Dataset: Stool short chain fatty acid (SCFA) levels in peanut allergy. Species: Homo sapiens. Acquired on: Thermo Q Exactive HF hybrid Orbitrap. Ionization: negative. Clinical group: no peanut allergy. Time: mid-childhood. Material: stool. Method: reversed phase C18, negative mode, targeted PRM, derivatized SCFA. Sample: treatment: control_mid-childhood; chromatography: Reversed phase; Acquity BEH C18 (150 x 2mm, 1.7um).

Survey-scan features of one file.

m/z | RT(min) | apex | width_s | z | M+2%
241.0838 | 9.66 | 9.7e4 | 4 | - | -
177.0410 | 9.66 | 9.7e4 | 3 | - | -
183.0669 | 9.66 | 9.6e4 | 3 | - | -
182.0564 | 9.66 | 9.0e4 | 3 | - | -
246.0996 | 9.66 | 8.7e4 | 6 | - | -
226.0731 | 9.66 | 8.6e4 | 5 | - | -
223.0833 | 9.66 | 8.6e4 | 3 | - | -
209.0676 | 9.66 | 8.3e4 | 3 | - | -
151.0503 | 9.66 | 8.0e4 | 7 | - | -
206.0679 | 9.66 | 8.0e4 | 3 | - | -
159.0303 | 9.66 | 7.9e4 | 3 | - | -
167.0566 | 9.66 | 7.9e4 | 3 | - | -
201.0889 | 9.66 | 7.9e4 | 4 | - | -
230.0683 | 9.66 | 7.9e4 | 3 | - | -
217.0840 | 9.66 | 7.8e4 | 3 | - | -
213.0779 | 9.66 | 7.7e4 | 10 | - | -
181.0724 | 9.66 | 7.6e4 | 6 | - | -
273.1108 | 9.66 | 7.6e4 | 5 | - | -
170.0464 | 9.66 | 7.5e4 | 3 | - | -
240.0885 | 9.66 | 7.3e4 | 3 | - | -
223.0736 | 9.66 | 7.3e4 | 3 | - | -
190.0615 | 9.66 | 7.2e4 | 3 | - | -
218.1043 | 9.66 | 7.1e4 | 3 | - | -
221.0678 | 9.66 | 7.1e4 | 4 | - | -
231.1001 | 9.66 | 6.7e4 | 6 | - | -
271.0951 | 9.66 | 6.6e4 | 7 | - | -
236.1042 | 9.67 | 6.4e5 | 5 | 1 | -
205.9370 | 9.70 | 7.4e4 | 8 | - | -
171.9800 | 9.95 | 1.6e5 | 4 | - | -
205.9369 | 9.98 | 6.4e4 | 14 | - | -
270.0886 | 9.99 | 3.7e5 | 5 | 1 | -
189.0776 | 10.01 | 3.4e5 | 5 | - | -
160.0620 | 10.01 | 2.0e5 | 5 | - | -
232.0838 | 10.01 | 1.7e5 | 3 | - | -
210.0781 | 10.01 | 1.5e5 | 5 | - | -
200.0937 | 10.01 | 1.3e5 | 5 | - | -
217.0728 | 10.01 | 1.3e5 | 3 | - | -
237.0893 | 10.01 | 1.2e5 | 1 | - | -
243.0999 | 10.01 | 1.2e5 | 5 | - | -
219.0884 | 10.01 | 1.2e5 | 5 | - | -
196.0624 | 10.01 | 1.2e5 | 3 | - | -
155.0355 | 10.01 | 1.1e5 | 1 | - | -
244.0839 | 10.01 | 1.0e5 | 1 | - | -
191.0932 | 10.01 | 1.0e5 | 5 | - | -
156.0558 | 10.01 | 9.5e4 | 4 | - | -
230.0681 | 10.01 | 8.3e4 | 3 | - | -
273.1108 | 10.01 | 8.0e4 | 3 | - | -
267.1002 | 10.01 | 8.0e4 | 1 | - | -
221.0678 | 10.01 | 7.5e4 | 5 | - | -
258.0997 | 10.01 | 7.3e4 | 1 | - | -
239.1050 | 10.01 | 7.2e4 | 5 | - | -
271.0953 | 10.01 | 7.1e4 | 1 | - | -
212.0574 | 10.01 | 6.9e4 | 1 | - | -
176.0822 | 10.01 | 6.6e4 | 5 | - | -
250.0946 | 10.01 | 6.6e4 | 1 | - | -
192.0885 | 10.01 | 6.4e4 | 5 | - | -
157.0511 | 10.02 | 5.1e5 | 5 | - | -
171.0669 | 10.02 | 3.7e5 | 5 | - | -
162.0664 | 10.02 | 3.2e5 | 5 | - | -
160.0508 | 10.02 | 2.7e5 | 5 | 1 | 7
173.0462 | 10.02 | 2.1e5 | 5 | - | -
201.0777 | 10.02 | 1.9e5 | 5 | - | -
228.0889 | 10.02 | 1.7e5 | 3 | - | -
188.0572 | 10.02 | 1.6e5 | 5 | - | -
194.0566 | 10.02 | 1.3e5 | 5 | - | -
255.1000 | 10.02 | 1.2e5 | 5 | - | -
207.0883 | 10.02 | 1.1e5 | 5 | - | -
200.0573 | 10.02 | 1.1e5 | 5 | - | -
176.0570 | 10.02 | 1.0e5 | 4 | - | -
185.0827 | 10.02 | 1.0e5 | 5 | - | -
199.0621 | 10.02 | 1.0e5 | 4 | - | -
172.0509 | 10.02 | 9.8e4 | 3 | - | -
226.0732 | 10.02 | 9.6e4 | 4 | - | -
223.0835 | 10.02 | 9.4e4 | 5 | - | -
240.0890 | 10.02 | 8.7e4 | 4 | 1 | -
213.0779 | 10.02 | 8.5e4 | 4 | - | -
158.0351 | 10.02 | 8.4e4 | 5 | - | -
242.1046 | 10.02 | 7.4e4 | 3 | - | -
253.0843 | 10.02 | 7.3e4 | 3 | - | -
227.1048 | 10.02 | 6.7e4 | 5 | - | -
200.0673 | 10.02 | 6.6e4 | 3 | - | -
223.0735 | 10.02 | 6.5e4 | 3 | - | -
240.0890 | 10.04 | 7.1e4 | 3 | - | -
218.1044 | 10.14 | 6.8e4 | 6 | - | -
175.0618 | 10.17 | 5.2e5 | 6 | - | -
159.0668 | 10.17 | 4.5e5 | 6 | 1 | -
189.0776 | 10.17 | 3.6e5 | 6 | - | -
202.0730 | 10.17 | 3.3e5 | 6 | - | -
187.0619 | 10.17 | 3.2e5 | 6 | - | -
177.0774 | 10.17 | 3.2e5 | 9 | - | -
160.0508 | 10.17 | 3.1e5 | 4 | 1 | -
161.0460 | 10.17 | 3.1e5 | 6 | - | -
172.0621 | 10.17 | 3.0e5 | 6 | 1 | -
216.0888 | 10.17 | 2.6e5 | 4 | - | -
191.0569 | 10.17 | 2.6e5 | 6 | - | -
214.0731 | 10.17 | 2.5e5 | 5 | - | -
166.0614 | 10.17 | 2.4e5 | 6 | - | -
193.0726 | 10.17 | 2.3e5 | 6 | 1 | -
190.0728 | 10.17 | 2.3e5 | 6 | 1 | -
205.0727 | 10.17 | 2.2e5 | 6 | - | -
